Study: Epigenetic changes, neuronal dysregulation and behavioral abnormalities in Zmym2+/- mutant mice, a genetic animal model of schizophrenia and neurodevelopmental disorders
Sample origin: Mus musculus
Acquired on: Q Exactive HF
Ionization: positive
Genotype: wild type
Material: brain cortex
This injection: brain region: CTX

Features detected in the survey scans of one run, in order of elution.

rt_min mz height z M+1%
0.61 100.076 2.1e6 1 6
0.62 124.087 2.7e6 - -
0.65 124.087 3.0e6 - -
0.65 166.098 4.0e5 - -
0.67 102.128 7.5e5 - -
0.68 125.071 4.5e5 - -
0.69 102.128 8.1e5 - -
0.69 173.201 7.4e5 - -
0.70 100.076 2.1e6 - -
0.70 196.170 9.0e5 - -
0.70 198.186 1.5e6 - -
0.71 145.170 9.0e5 - -
0.71 173.201 8.1e5 - -
0.71 114.067 7.4e5 - -
0.71 125.071 4.9e5 - -
0.71 123.092 3.1e5 1 7
0.71 100.076 2.1e6 1 5
0.72 201.233 5.3e5 - -
0.73 171.186 4.5e5 - -
0.73 102.128 1.1e6 - -
0.73 196.170 9.4e5 - -
0.73 173.201 8.1e5 - -
0.74 116.107 3.8e5 - -
0.75 114.067 6.8e5 - -
0.75 195.088 2.9e5 - -
0.75 145.170 8.1e5 - -
0.76 114.067 7.0e5 - -
0.77 102.128 9.3e5 - -
0.77 201.233 4.7e5 - -
0.77 171.186 4.0e5 - -
0.79 201.233 4.6e5 - -
0.79 171.186 4.0e5 - -
0.80 173.201 7.0e5 - -
0.80 123.092 3.4e5 - -
0.82 125.071 5.4e5 - -
0.83 100.076 1.9e6 - -
0.83 123.092 3.5e5 - -
0.85 196.170 9.1e5 - -
0.86 114.067 7.0e5 - -
0.86 166.098 4.9e5 - -
0.86 100.076 2.0e6 1 6
0.87 102.128 8.2e5 - -
0.87 198.186 1.5e6 - -
0.89 102.128 8.5e5 - -
0.89 123.092 3.4e5 - -
0.91 100.076 2.0e6 - -
0.91 145.170 8.3e5 - -
0.91 166.098 5.1e5 - -
0.92 198.186 1.5e6 - -
0.92 196.170 9.1e5 - -
0.92 114.067 6.7e5 - -
0.93 296.046 5.3e5 - -
0.94 102.128 7.5e5 - -
0.94 173.201 5.4e5 - -
0.94 100.076 2.0e6 - -
0.95 123.092 3.7e5 - -
0.96 114.067 7.2e5 - -
0.98 145.170 8.3e5 - -
1.00 145.170 8.5e5 - -
1.00 114.067 6.6e5 - -
1.00 125.071 5.6e5 - -
1.00 123.092 3.6e5 - -
1.00 125.091 3.3e5 - -
1.01 195.088 3.1e5 - -
1.01 100.076 1.9e6 - -
1.01 100.112 6.0e5 - -
1.02 196.170 9.2e5 - -
1.05 123.092 3.9e5 1 7
1.07 100.076 2.0e6 - -
1.08 198.185 1.5e6 - -
1.08 123.092 3.8e5 - -
1.08 100.076 2.0e6 - -
1.08 114.067 6.1e5 - -
1.08 760.629 3.1e5 1 48
1.11 123.092 3.6e5 1 9
1.11 198.185 1.5e6 - -
1.12 145.170 8.7e5 - -
1.13 100.112 5.5e5 - -
1.13 166.098 5.0e5 - -
1.13 114.067 6.1e5 - -
1.14 196.170 8.8e5 - -
1.16 100.076 1.9e6 - -
1.16 102.128 5.7e5 - -
1.17 357.278 4.3e5 1 16
1.19 114.067 6.5e5 - -
1.19 125.071 5.3e5 - -
1.19 75.100 2.8e5 - -
1.20 100.076 2.0e6 - -
1.21 125.071 5.4e5 - -
1.21 123.092 4.0e5 1 7
1.23 196.170 9.2e5 - -
1.23 198.185 1.5e6 - -
1.23 123.092 4.2e5 - -
1.24 145.170 6.6e5 - -
1.27 100.076 2.0e6 - -
1.28 196.170 9.4e5 - -
1.28 125.071 6.3e5 - -
1.28 114.067 6.8e5 - -
1.29 100.076 2.1e6 - -
1.29 123.092 4.5e5 - -
1.32 123.092 4.6e5 1 6
1.33 125.071 6.9e5 - -
1.33 74.097 2.4e6 - -
1.35 125.071 6.9e5 - -
1.36 74.097 2.1e6 - -
1.36 114.067 6.3e5 - -
1.36 195.088 3.8e5 - -
1.36 158.027 2.8e5 - -
1.36 100.076 2.2e6 - -
1.37 125.091 4.2e5 - -
1.39 100.076 2.1e6 - -
1.39 196.170 1.0e6 - -
1.39 114.067 6.5e5 - -
1.41 125.091 4.3e5 - -
1.42 125.071 8.1e5 - -
1.43 123.092 5.3e5 - -
1.44 114.067 6.6e5 - -
1.45 158.027 2.9e5 - -
1.45 100.076 2.4e6 - -
1.45 126.092 3.1e5 1 8
1.46 166.098 8.7e5 - -
1.46 123.092 5.2e5 1 5
1.48 114.067 6.6e5 - -
1.48 195.088 4.3e5 - -
1.49 198.185 1.9e6 - -
1.49 74.097 1.4e6 - -
1.49 196.170 1.1e6 - -
1.50 100.076 2.4e6 - -
1.51 114.067 5.9e5 - -
1.52 125.091 4.7e5 - -
1.53 197.081 7.2e5 - -
1.53 125.091 4.5e5 - -
1.56 196.170 1.0e6 - -
1.57 795.628 1.4e6 1 59
1.57 109.101 2.9e5 1 10
1.57 399.253 2.9e5 1 31
1.59 196.170 9.5e5 - -
1.60 341.305 5.2e5 1 22
1.60 684.202 5.1e5 1 59
1.60 686.571 4.7e5 1 50
1.60 610.184 9.1e5 1 45
1.61 197.081 2.4e6 - -
1.61 708.511 1.5e6 1 51
1.61 658.541 1.0e6 1 41
1.61 634.540 7.7e5 - -
1.61 660.557 6.5e5 1 45
1.61 114.067 5.9e5 - -
1.61 536.166 1.1e6 1 39
1.61 615.368 3.3e5 1 43
1.62 635.544 3.7e5 - -
1.63 196.170 9.2e5 - -
1.65 197.081 1.2e6 - -
1.66 100.076 2.0e6 - -
1.66 682.363 9.9e5 1 37
1.66 123.092 3.9e5 - -
1.66 637.305 1.5e6 1 39
1.66 196.170 1.0e6 - -
1.68 198.186 1.7e6 - -
1.68 196.170 1.0e6 - -
1.68 429.373 1.2e6 - -
1.68 114.067 8.1e5 - -
1.68 430.381 7.7e5 1 35
1.68 550.557 4.4e5 1 40
1.70 196.170 1.1e6 - -
1.71 100.076 1.9e6 - -
1.71 284.295 6.0e5 1 19
1.71 279.159 3.1e5 1 21
1.71 149.024 3.1e5 - -
1.71 198.186 1.8e6 - -
1.71 196.170 1.0e6 - -
1.71 256.264 5.8e5 1 18
1.73 531.409 3.7e5 1 35
1.74 198.186 1.4e6 - -
1.74 612.556 3.3e5 1 39
1.75 223.989 1.4e6 - -
1.75 313.274 6.1e5 - -
1.75 250.988 5.0e5 - -
1.75 133.101 3.0e5 - -
1.75 161.133 7.4e5 - -
1.75 92.336 6.1e5 - -
1.75 175.148 4.5e5 - -
1.75 91.054 3.3e5 - -
1.75 118.065 2.8e5 - -
1.75 147.117 5.1e5 - -
1.75 189.112 4.6e5 - -
1.75 149.133 4.1e5 - -
1.76 121.102 1.1e6 - -
1.76 341.305 8.1e5 1 24
1.76 105.070 6.4e5 - -
1.76 339.289 5.2e5 - -
1.76 119.086 4.3e5 - -
1.76 395.367 3.9e5 1 35
1.76 381.352 3.3e5 - -
1.77 175.148 1.6e6 - -
1.77 91.054 1.3e6 - -
1.77 109.101 6.2e5 - -
1.77 92.588 5.3e5 - -
1.77 383.367 5.0e5 - -
1.77 624.502 3.6e5 1 39
1.78 149.096 7.0e5 - -
1.79 370.341 6.6e5 - -
1.79 285.258 5.4e5 1 30
1.79 215.180 4.0e5 1 18
1.79 271.242 3.7e5 1 16
1.79 133.101 2.9e6 1 12
1.79 92.336 2.9e6 - -
1.79 337.201 2.7e6 1 19
1.79 92.337 2.5e6 - -
1.79 161.133 2.2e6 1 15
1.79 243.211 2.1e6 1 17
1.79 189.112 1.7e6 1 13
1.79 135.117 1.6e6 1 14
1.79 147.117 1.3e6 1 16
1.79 121.102 1.2e6 1 11
1.79 149.133 1.0e6 1 14
1.79 81.070 1.0e6 - -
1.79 95.085 9.7e5 1 10
1.79 219.211 9.7e5 - -
1.79 257.226 9.4e5 1 28
1.79 203.180 9.0e5 1 16
1.79 92.587 8.0e5 - -
1.79 189.164 8.0e5 1 18
1.79 109.101 7.6e5 1 9
1.79 171.102 7.4e5 - -
1.79 118.065 7.1e5 1 8
1.79 105.070 7.0e5 1 10
1.79 92.588 6.7e5 - -
1.79 205.195 6.7e5 1 18
1.79 259.242 6.5e5 - -
1.79 229.195 5.7e5 1 14
1.79 233.226 5.6e5 1 19
1.79 313.289 5.5e5 1 28
1.79 107.086 5.4e5 - -
1.79 217.195 5.4e5 1 20
1.79 384.334 5.1e5 1 17
1.79 123.117 4.7e5 1 12
1.79 163.148 4.5e5 1 11
1.79 93.070 4.5e5 - -
1.79 273.258 4.3e5 - -
1.79 247.242 3.9e5 - -
1.79 351.180 3.9e5 1 20
1.79 193.195 3.8e5 - -
1.79 287.273 3.7e5 1 31
1.79 245.226 3.5e5 1 22
1.79 299.273 3.4e5 1 23
1.79 182.962 3.3e5 - -
1.79 365.320 3.2e5 - -
1.79 179.180 3.0e5 - -
1.79 467.279 3.0e5 - -
1.79 125.578 2.9e5 - -
1.80 507.272 1.2e6 1 26
1.80 149.096 9.2e5 1 15
1.80 370.365 4.7e5 1 27
1.80 523.246 4.7e5 1 31
1.80 410.378 3.6e5 - -
1.80 165.164 3.2e5 - -
1.80 411.326 3.0e5 - -
1.80 137.133 2.8e5 - -
1.81 382.318 6.5e5 - -
1.82 92.337 8.8e5 - -
1.83 381.315 2.0e6 - -
1.83 383.331 1.6e6 - -
1.83 92.336 7.3e5 - -
1.83 118.065 3.9e5 - -
1.83 648.629 2.6e6 1 50
1.83 277.128 8.7e5 - -
1.83 630.618 5.4e5 1 41
1.83 109.101 5.3e5 - -
1.84 100.076 1.7e6 - -
1.84 646.613 1.4e6 1 46
1.84 283.242 3.4e5 - -
1.84 628.603 3.1e5 1 45
1.84 634.613 3.1e5 1 40
1.84 98.984 3.0e5 - -
1.84 620.597 7.6e5 1 38
1.84 255.211 3.9e5 1 21
1.85 198.186 1.5e6 - -
1.85 267.172 1.5e6 1 13
1.85 401.341 4.4e5 1 38
1.86 592.567 2.9e6 1 42
1.86 574.556 7.5e5 1 36
1.86 594.584 5.0e5 1 36
1.88 562.519 3.1e5 1 40
1.88 141.383 3.0e5 - -
1.89 141.132 7.3e5 - -
1.89 141.134 5.8e5 - -
1.90 538.520 1.8e6 1 38
1.90 536.505 1.2e6 1 36
1.90 520.510 7.3e5 1 37
1.90 586.517 5.3e5 1 41
1.90 518.494 3.7e5 1 41
1.91 366.373 1.9e6 1 27
1.91 399.251 9.3e5 1 22
1.91 163.148 5.6e5 - -
1.91 100.076 2.0e6 - -
1.91 340.357 1.2e6 1 23
1.92 209.173 2.1e6 1 7
1.92 170.154 1.5e6 - -
1.92 84.585 1.6e6 - -
1.92 81.070 1.0e6 - -
1.93 84.584 1.7e6 - -
1.93 256.227 1.7e6 1 19
1.93 272.222 1.4e6 1 23
1.93 91.054 1.0e6 - -
1.93 149.096 5.7e5 - -
1.93 424.282 5.5e5 - -
1.93 111.081 5.4e5 - -
1.93 237.185 5.0e5 1 19
1.93 340.321 4.6e5 - -
1.93 156.138 4.3e5 - -
1.93 84.835 4.1e5 - -
1.93 75.074 3.9e5 - -
1.93 84.836 3.8e5 - -
1.93 229.192 3.5e5 - -
1.93 339.357 3.3e5 - -
1.93 223.157 3.2e5 - -
1.94 170.154 2.3e6 - -
1.94 192.151 2.2e6 1 14
1.94 131.086 8.4e5 1 13
1.94 93.070 7.7e5 - -
1.94 245.175 5.4e5 - -
1.94 86.060 3.5e5 - -
1.94 200.201 3.3e5 - -
1.94 771.645 2.9e6 1 49
1.94 193.159 2.8e6 1 12
1.94 723.661 2.6e6 1 52
1.94 227.164 2.0e6 1 16
1.94 408.308 1.5e6 1 30
1.94 387.193 6.6e5 1 20
1.94 673.660 4.1e5 1 63
1.94 236.201 4.0e5 - -
1.94 98.073 3.9e5 - -
1.94 339.333 3.2e5 - -
1.94 94.078 3.2e5 - -
1.94 200.197 3.1e5 - -
1.95 95.086 2.8e6 1 10
1.95 181.159 2.4e6 1 14
1.95 285.217 1.6e6 1 18
1.95 114.092 1.3e6 1 9
1.95 174.136 1.1e6 - -
1.95 242.175 1.1e6 - -
1.95 107.086 1.0e6 1 15
1.95 149.133 9.9e5 1 15
1.95 199.193 9.8e5 - -
1.95 321.315 9.0e5 1 23
1.95 118.065 9.0e5 1 10
1.95 227.177 6.5e5 - -
1.95 267.207 6.5e5 1 23
1.95 255.215 5.2e5 - -
1.95 105.070 3.9e5 - -
1.95 79.054 3.4e5 - -
1.95 180.175 3.2e5 - -
1.95 324.326 3.0e5 - -
1.95 174.141 2.8e5 - -
1.95 97.101 2.8e5 - -
1.95 151.148 2.8e5 - -
1.95 126.092 8.7e5 - -
1.95 123.117 7.3e5 - -
1.95 97.065 5.9e5 - -
1.95 238.217 3.9e5 - -
1.95 145.101 2.8e5 - -
1.96 431.384 2.7e6 - -
1.96 170.154 2.2e6 1 13
1.96 199.189 2.1e6 - -
1.96 81.070 1.5e6 - -
1.96 128.107 1.1e6 1 7
1.96 227.187 1.1e6 - -
1.96 216.159 8.2e5 - -
1.96 224.165 6.8e5 - -
1.96 147.117 6.6e5 1 15
1.96 184.170 5.6e5 - -
1.96 268.227 4.8e5 - -
1.96 647.645 3.6e5 1 62
1.96 119.086 3.4e5 - -
1.96 198.149 2.2e6 - -
1.96 175.148 1.7e6 - -
1.96 196.170 1.4e6 - -
1.96 334.310 1.1e6 1 24
1.96 226.186 7.9e5 - -
1.96 371.262 7.4e5 - -
1.96 121.102 6.7e5 - -
1.96 210.185 5.6e5 - -
1.96 317.211 5.5e5 - -
1.96 312.326 4.4e5 - -
1.96 478.197 3.2e5 - -
1.97 335.222 9.3e5 1 23
1.97 267.219 2.8e5 - -
1.97 352.248 2.9e5 - -
1.98 432.388 7.3e5 - -
1.98 242.212 2.6e6 1 13
1.98 192.139 9.6e5 1 14
1.98 135.117 7.6e5 1 12
1.98 181.122 5.4e5 - -
1.98 165.128 2.7e5 - -
1.98 565.566 2.0e6 1 34
1.98 216.160 1.7e6 1 15
1.98 282.279 1.3e6 1 20
1.98 212.201 7.4e5 - -
1.98 583.255 6.3e5 - -
1.98 180.138 5.4e5 - -
